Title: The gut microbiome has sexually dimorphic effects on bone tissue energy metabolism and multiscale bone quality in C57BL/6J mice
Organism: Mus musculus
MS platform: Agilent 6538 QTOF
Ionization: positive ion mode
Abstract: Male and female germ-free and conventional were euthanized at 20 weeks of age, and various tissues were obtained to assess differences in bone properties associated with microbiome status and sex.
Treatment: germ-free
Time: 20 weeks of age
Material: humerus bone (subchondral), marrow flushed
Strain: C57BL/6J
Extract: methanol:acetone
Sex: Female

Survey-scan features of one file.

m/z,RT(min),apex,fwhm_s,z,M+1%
102.007,17.76,1.1e3,14,-,-
142.945,17.78,3.1e3,353,-,-
178.024,17.78,1.9e3,49,-,-
244.915,17.80,3.7e3,277,-,-
140.981,17.80,1.5e3,12,-,-
147.028,17.85,3.8e3,12,-,-
110.945,17.85,2.9e3,22,-,-
114.951,17.85,2.4e3,10,-,-
248.893,17.85,1.1e3,15,-,-
144.986,17.85,1.0e3,11,-,-
285.271,17.87,2.1e3,7,-,-
120.949,17.87,2.0e3,23,-,-
276.886,17.87,1.3e3,26,-,-
120.964,17.89,4.5e3,16,-,-
142.974,17.89,4.3e3,109,-,-
243.936,17.89,1.3e3,25,-,-
217.097,17.91,3.8e3,10,-,-
305.154,17.91,1.2e3,19,-,-
296.888,17.94,1.4e3,18,-,-
130.155,17.94,1.1e3,18,-,-
138.101,17.96,4.2e3,45,-,-
102.940,17.96,2.7e3,10,-,-
110.970,17.96,1.6e3,18,-,-
106.062,17.96,1.5e3,59,-,-
425.210,17.96,1.1e3,15,-,-
168.933,17.98,3.8e3,193,-,-
205.905,17.98,1.4e3,10,-,-
246.906,17.98,1.1e3,15,-,-
126.965,18.01,2.1e3,23,-,-
200.901,18.01,1.2e3,8,-,-
149.042,18.01,1.2e3,23,-,-
107.006,18.03,2.7e3,127,-,-
146.077,18.05,1.4e3,19,-,-
191.938,18.07,1.2e3,14,-,-
215.083,18.10,1.9e3,14,-,-
120.952,18.10,1.9e3,10,-,-
245.095,18.10,1.7e3,67,-,-
158.946,18.10,1.6e3,10,-,-
243.936,18.10,1.2e3,12,-,-
126.997,18.12,1.8e3,80,-,-
110.974,18.12,1.8e3,12,-,-
176.986,18.12,1.7e3,33,-,-
305.154,18.12,1.3e3,22,-,-
114.955,18.14,3.6e3,54,-,-
138.097,18.16,3.1e3,18,-,-
220.932,18.16,2.5e3,121,-,-
177.955,18.16,1.9e3,35,-,-
215.119,18.16,1.7e3,16,-,-
150.908,18.16,1.0e3,5,-,-
102.951,18.19,2.0e3,75,-,-
112.987,18.19,1.4e3,25,-,-
104.897,18.19,9.9e2,11,-,-
285.276,18.21,2.2e3,20,-,-
139.002,18.21,1.9e3,10,-,-
138.961,18.21,1.4e3,16,-,-
150.933,18.23,1.7e3,12,-,-
134.988,18.23,1.5e3,18,-,-
149.935,18.23,1.2e3,5,-,-
246.900,18.26,1.5e3,14,-,-
110.067,18.26,1.2e3,8,-,-
158.972,18.28,2.9e3,71,-,-
137.106,18.30,2.0e3,25,-,-
111.940,18.30,1.7e3,7,-,-
198.909,18.30,1.5e3,20,-,-
176.986,18.32,1.7e3,12,-,-
208.906,18.35,1.4e3,31,-,-
160.176,18.35,1.0e3,11,-,-
126.124,18.37,2.5e3,157,-,-
140.919,18.37,1.8e3,34,-,-
294.896,18.37,1.8e3,45,-,-
110.056,18.37,1.4e3,23,-,-
297.164,18.39,1.5e3,18,-,-
133.004,18.41,2.3e3,35,-,-
150.929,18.41,1.3e3,12,-,-
217.097,18.44,4.6e3,20,-,-
301.134,18.44,2.0e3,52,-,-
276.881,18.44,1.0e3,22,-,-
102.127,18.46,1.7e3,11,-,-
246.900,18.46,1.6e3,26,-,-
102.940,18.50,2.9e3,11,-,-
117.931,18.50,2.7e3,14,-,-
126.062,18.50,1.8e3,23,-,-
132.099,18.50,1.8e3,14,-,-
218.910,18.50,1.5e3,14,-,-
104.051,18.50,9.7e2,12,-,-
193.923,18.53,3.8e3,56,-,-
111.943,18.53,2.6e3,18,-,-
111.965,18.53,1.6e3,68,-,-
137.962,18.55,3.6e3,102,-,-
215.119,18.55,1.8e3,20,-,-
146.077,18.55,1.7e3,31,-,-
150.912,18.55,1.4e3,7,-,-
296.882,18.55,1.4e3,7,-,-
158.972,18.57,3.0e3,22,-,-
193.972,18.57,2.4e3,183,-,-
178.024,18.57,1.7e3,15,-,-
150.933,18.57,1.4e3,15,-,-
161.977,18.60,2.4e3,42,-,-
231.905,18.60,1.7e3,30,-,-
110.067,18.60,1.6e3,14,-,-
243.936,18.60,1.4e3,19,-,-
164.925,18.60,1.4e3,25,-,-
193.928,18.62,4.5e3,22,-,-
285.271,18.62,1.9e3,14,-,-
177.950,18.62,1.5e3,20,-,-
246.906,18.62,1.4e3,8,-,-
301.140,18.62,1.0e3,11,-,-
120.952,18.64,2.6e3,14,-,-
220.927,18.64,2.5e3,33,-,-
126.965,18.64,2.0e3,22,-,-
140.919,18.64,1.6e3,7,-,-
133.004,18.64,1.5e3,11,-,-
162.912,18.64,1.4e3,11,-,-
116.947,18.64,1.2e3,18,-,-
126.961,18.66,2.3e3,20,-,-
110.956,18.66,2.2e3,12,-,-
110.056,18.66,1.5e3,20,-,-
115.975,18.69,3.3e3,121,-,-
285.276,18.69,2.9e3,7,-,-
301.134,18.71,1.6e3,11,-,-
193.923,18.73,5.0e3,16,-,-
168.951,18.73,3.0e3,219,-,-
123.054,18.73,2.8e3,241,-,-
183.971,18.75,1.8e3,63,-,-
130.155,18.75,1.6e3,15,-,-
176.986,18.75,1.5e3,12,-,-
111.011,18.75,1.3e3,25,-,-
342.231,18.75,1.0e3,10,-,-
110.005,18.80,3.7e3,237,-,-
218.910,18.80,1.5e3,19,-,-
110.941,18.82,5.8e3,50,-,-
138.097,18.82,2.5e3,30,-,-
140.915,18.82,1.8e3,23,-,-
140.919,18.85,2.4e3,8,-,-
148.906,18.85,2.0e3,75,-,-
1521.955,18.85,1.3e3,64,-,-
166.936,18.87,3.8e3,105,-,-
137.958,18.87,3.0e3,14,-,-
136.996,18.89,6.0e3,210,-,-
1221.976,18.89,2.4e3,199,-,-
158.946,18.89,2.4e3,136,-,-
158.959,18.91,2.3e3,45,-,-
111.943,18.91,2.2e3,37,-,-
133.004,18.91,1.8e3,7,-,-
266.954,18.91,1.7e3,26,-,-
112.987,18.94,2.1e3,90,-,-
128.960,18.94,1.6e3,11,-,-
124.963,18.96,5.1e3,180,-,-
220.932,18.96,2.2e3,40,-,-
198.909,18.96,1.7e3,31,-,-
172.861,18.96,1.5e3,31,-,-
114.985,18.96,1.3e3,16,-,-
215.119,18.96,1.2e3,11,-,-
181.981,18.98,5.9e3,272,-,-
100.939,18.98,3.9e3,11,-,-
138.994,18.98,2.9e3,133,-,-
208.911,18.98,1.8e3,19,-,-
162.903,18.98,1.6e3,16,-,-
162.912,18.98,1.6e3,12,-,-
114.088,18.98,1.3e3,20,-,-
285.271,19.00,2.8e3,19,-,-
111.011,19.00,1.4e3,11,-,-
128.948,19.03,3.0e3,124,-,-
191.933,19.03,1.8e3,12,-,-
296.882,19.03,1.3e3,14,-,-
240.953,19.05,2.8e3,106,-,-
143.995,19.05,2.2e3,18,-,-
226.948,19.05,1.8e3,14,-,-
116.947,19.05,1.3e3,15,-,-
164.992,19.07,3.1e3,159,-,-
126.997,19.07,1.7e3,44,-,-
110.941,19.10,5.2e3,97,-,-
109.987,19.10,3.0e3,203,-,-
120.952,19.10,2.4e3,42,-,-
150.933,19.10,1.9e3,16,-,-
177.955,19.10,1.6e3,8,-,-
217.103,19.12,4.2e3,35,-,-
175.915,19.14,5.6e3,187,-,-
285.276,19.14,2.6e3,23,-,-
1259.932,19.16,2.2e3,247,-,-
270.912,19.16,2.2e3,129,-,-
204.889,19.16,2.1e3,12,-,-
102.951,19.16,2.0e3,40,-,-
138.961,19.16,1.6e3,20,-,-
110.056,19.16,1.5e3,11,-,-
1543.933,19.16,1.3e3,25,-,-
126.961,19.21,2.5e3,16,-,-
240.958,19.21,2.1e3,12,-,-
236.851,19.21,1.9e3,83,-,-
294.896,19.21,1.5e3,12,-,-
105.008,19.23,1.6e3,16,-,-
134.988,19.25,2.1e3,25,-,-
140.919,19.25,1.8e3,18,-,-
123.077,19.28,1.6e3,11,-,-
113.939,19.28,1.4e3,8,-,-
161.977,19.30,2.3e3,34,-,-
121.968,19.30,1.6e3,23,-,-
162.912,19.30,1.3e3,12,-,-
116.992,19.32,2.9e3,87,-,-
246.857,19.32,2.8e3,125,-,-
132.063,19.32,2.0e3,101,-,-
143.995,19.32,1.4e3,22,-,-
152.901,19.34,6.2e3,185,-,-
114.955,19.34,4.6e3,105,-,-
176.926,19.34,4.0e3,138,-,-
102.937,19.34,3.8e3,184,-,-
150.912,19.34,2.0e3,63,-,-
126.124,19.34,1.5e3,31,-,-
239.234,19.34,1.3e3,12,-,-
1521.957,19.34,1.2e3,18,-,-
108.957,19.37,4.3e3,240,-,-
133.924,19.37,3.4e3,105,-,-
138.097,19.37,2.1e3,15,-,-
126.957,19.37,2.0e3,16,-,-
100.074,19.37,1.4e3,14,-,-
132.899,19.39,3.8e3,129,-,-
123.027,19.39,1.5e3,30,-,-
305.154,19.39,1.1e3,20,-,-
240.958,19.41,1.7e3,5,-,-
120.903,19.41,1.4e3,22,-,-
381.291,19.41,1.3e3,20,-,-
150.933,19.44,2.0e3,35,-,-
177.955,19.44,1.6e3,20,-,-
295.188,19.46,1.5e3,15,-,-
124.986,19.46,1.1e3,8,-,-
158.959,19.48,2.2e3,14,-,-
149.042,19.48,1.8e3,105,-,-
204.889,19.48,1.6e3,10,-,-
266.954,19.48,1.5e3,14,-,-
126.062,19.48,1.4e3,12,-,-
218.915,19.48,1.2e3,10,-,-
152.927,19.48,1.0e3,11,-,-
139.002,19.50,1.6e3,8,-,-
172.856,19.50,1.2e3,14,-,-
102.951,19.53,2.4e3,69,-,-
110.974,19.53,2.0e3,56,-,-
204.884,19.53,1.8e3,22,-,-
135.001,19.53,1.3e3,18,-,-
193.923,19.55,4.8e3,19,-,-
138.101,19.57,1.8e3,18,-,-
132.099,19.57,1.5e3,19,-,-
226.901,19.59,2.0e3,120,-,-
110.056,19.59,1.6e3,10,-,-
246.900,19.59,1.6e3,16,-,-
230.884,19.62,5.9e3,183,-,-
192.937,19.62,5.4e3,263,-,-
125.984,19.62,3.0e3,97,-,-
198.909,19.62,1.5e3,23,-,-
217.097,19.64,3.6e3,14,-,-
130.982,19.64,3.3e3,185,-,-
193.991,19.64,2.9e3,157,-,-
125.087,19.64,1.9e3,16,-,-
231.900,19.64,1.4e3,20,-,-
126.961,19.66,2.0e3,11,-,-
113.935,19.66,1.8e3,8,-,-
105.940,19.66,1.8e3,44,-,-
137.962,19.69,2.8e3,91,-,-
201.883,19.69,2.3e3,129,-,-
176.986,19.69,2.0e3,61,-,-
183.971,19.69,1.3e3,8,-,-
217.103,19.73,4.3e3,45,-,-
158.976,19.73,3.8e3,113,-,-
236.851,19.73,2.1e3,12,-,-
220.927,19.73,1.6e3,5,-,-
243.936,19.73,1.5e3,8,-,-
1521.961,19.73,1.2e3,14,-,-
111.965,19.73,1.2e3,23,-,-
177.950,19.75,1.6e3,10,-,-
220.875,19.80,2.2e3,16,-,-
204.884,19.80,2.0e3,12,-,-
1559.910,19.80,1.7e3,316,-,-
231.905,19.80,1.5e3,23,-,-
1543.936,19.80,1.0e3,18,-,-
114.985,19.82,1.3e3,25,-,-
132.936,19.82,1.3e3,68,-,-
116.973,19.84,4.6e3,199,-,-
178.024,19.84,1.6e3,22,-,-
172.861,19.84,1.3e3,20,-,-
240.958,19.87,1.8e3,7,-,-
198.905,19.87,1.4e3,10,-,-
140.919,19.89,2.0e3,45,-,-
381.291,19.89,1.2e3,25,-,-
220.932,19.91,1.9e3,31,-,-
193.928,19.94,5.2e3,44,-,-
115.975,19.94,2.9e3,86,-,-
301.134,19.94,2.0e3,76,-,-
121.968,19.94,1.6e3,12,-,-
425.210,19.94,1.1e3,14,-,-
166.954,19.96,1.8e3,15,-,-
220.880,19.96,1.5e3,14,-,-
161.977,19.98,2.9e3,69,-,-
126.957,20.00,2.8e3,15,-,-
111.943,20.03,2.6e3,40,-,-
174.874,20.03,2.2e3,174,-,-
110.970,20.03,1.9e3,23,-,-
148.906,20.07,2.2e3,76,-,-
191.938,20.07,2.1e3,64,-,-
178.024,20.07,1.5e3,10,-,-
285.276,20.09,2.2e3,33,-,-
245.095,20.09,1.3e3,10,-,-
134.940,20.12,3.5e3,23,-,-
236.851,20.12,1.7e3,45,-,-
204.884,20.12,1.4e3,14,-,-
177.955,20.12,1.2e3,11,-,-
173.076,20.12,1.2e3,14,-,-
215.119,20.14,1.4e3,20,-,-
102.127,20.16,1.3e3,14,-,-
244.910,20.18,2.3e3,18,-,-
120.949,20.18,2.0e3,16,-,-
270.912,20.18,1.9e3,25,-,-
132.099,20.18,1.4e3,11,-,-
100.074,20.21,1.6e3,26,-,-
126.997,20.21,1.4e3,27,-,-
126.062,20.23,1.7e3,27,-,-
110.067,20.23,1.5e3,11,-,-
183.971,20.25,1.3e3,48,-,-
138.097,20.28,2.7e3,37,-,-
305.239,20.28,2.0e3,29,-,-
245.095,20.28,1.6e3,23,-,-
110.056,20.28,1.5e3,40,-,-
124.986,20.30,1.3e3,15,-,-
120.903,20.30,1.1e3,22,-,-
114.951,20.32,4.8e3,19,-,-
285.271,20.32,2.1e3,11,-,-
164.925,20.32,1.4e3,49,-,-
220.880,20.34,1.9e3,16,-,-
133.008,20.34,1.3e3,20,-,-
178.024,20.34,1.3e3,16,-,-
193.923,20.37,4.6e3,22,-,-
142.974,20.37,4.1e3,155,-,-
353.263,20.37,3.3e3,143,-,-
130.922,20.39,3.3e3,166,-,-
132.063,20.39,1.6e3,19,-,-
231.905,20.41,1.7e3,52,-,-
111.965,20.41,1.5e3,30,-,-
1243.958,20.43,2.6e3,260,-,-
220.927,20.43,1.5e3,11,-,-
114.088,20.43,1.4e3,10,-,-
111.940,20.46,1.7e3,18,-,-
132.936,20.46,1.5e3,20,-,-
156.957,20.46,1.1e3,10,-,-
178.903,20.48,1.4e3,11,-,-
138.961,20.48,1.2e3,14,-,-
201.883,20.50,1.6e3,46,-,-
246.906,20.50,1.3e3,18,-,-
150.929,20.53,1.8e3,14,-,-
220.932,20.55,2.1e3,12,-,-
118.964,20.55,9.7e2,14,-,-
130.978,20.57,2.2e3,15,-,-
220.875,20.57,1.9e3,20,-,-
120.964,20.59,6.0e3,34,-,-
136.057,20.62,4.1e3,93,-,-
138.097,20.62,1.9e3,12,-,-
120.952,20.62,1.7e3,14,-,-
215.119,20.64,1.6e3,23,-,-
110.974,20.66,2.3e3,38,-,-
240.953,20.66,2.1e3,86,-,-
124.012,20.66,2.0e3,44,-,-
204.884,20.66,1.6e3,15,-,-
114.955,20.68,4.2e3,40,-,-
220.880,20.68,2.3e3,25,-,-
147.087,20.68,2.0e3,129,-,-
246.857,20.68,1.7e3,12,-,-
133.008,20.68,1.3e3,8,-,-
214.910,20.71,4.5e3,11,-,-
114.914,20.71,1.3e3,41,-,-
215.083,20.71,1.3e3,11,-,-
102.951,20.73,2.2e3,35,-,-
102.127,20.73,1.4e3,14,-,-
114.985,20.73,1.2e3,15,-,-
110.067,20.73,1.2e3,11,-,-
116.928,20.75,4.5e3,161,-,-
285.276,20.75,2.2e3,33,-,-
305.239,20.75,1.9e3,12,-,-
305.154,20.75,1.7e3,15,-,-
120.949,20.75,1.5e3,12,-,-
124.036,20.75,1.4e3,30,-,-
195.909,20.78,3.0e3,90,-,-
137.958,20.78,2.3e3,18,-,-
109.099,20.78,2.2e3,27,-,-
126.062,20.78,1.7e3,8,-,-
126.124,20.78,1.4e3,37,-,-
217.097,20.80,5.0e3,20,-,-
176.986,20.80,1.9e3,56,-,-
1521.954,20.80,1.4e3,46,-,-
220.932,20.82,1.9e3,22,-,-
142.958,20.82,1.9e3,18,-,-
133.008,20.82,1.4e3,16,-,-
132.936,20.82,1.4e3,27,-,-
108.077,20.82,1.0e3,10,-,-
250.174,20.82,1.0e3,19,-,-
135.001,20.82,9.8e2,16,-,-
126.965,20.84,2.3e3,44,-,-
177.955,20.84,1.8e3,22,-,-
234.902,20.84,1.3e3,18,-,-
191.938,20.87,1.8e3,26,-,-
113.939,20.89,1.5e3,5,-,-
236.851,20.89,1.5e3,15,-,-
178.024,20.89,1.4e3,30,-,-
149.042,20.91,1.9e3,67,-,-
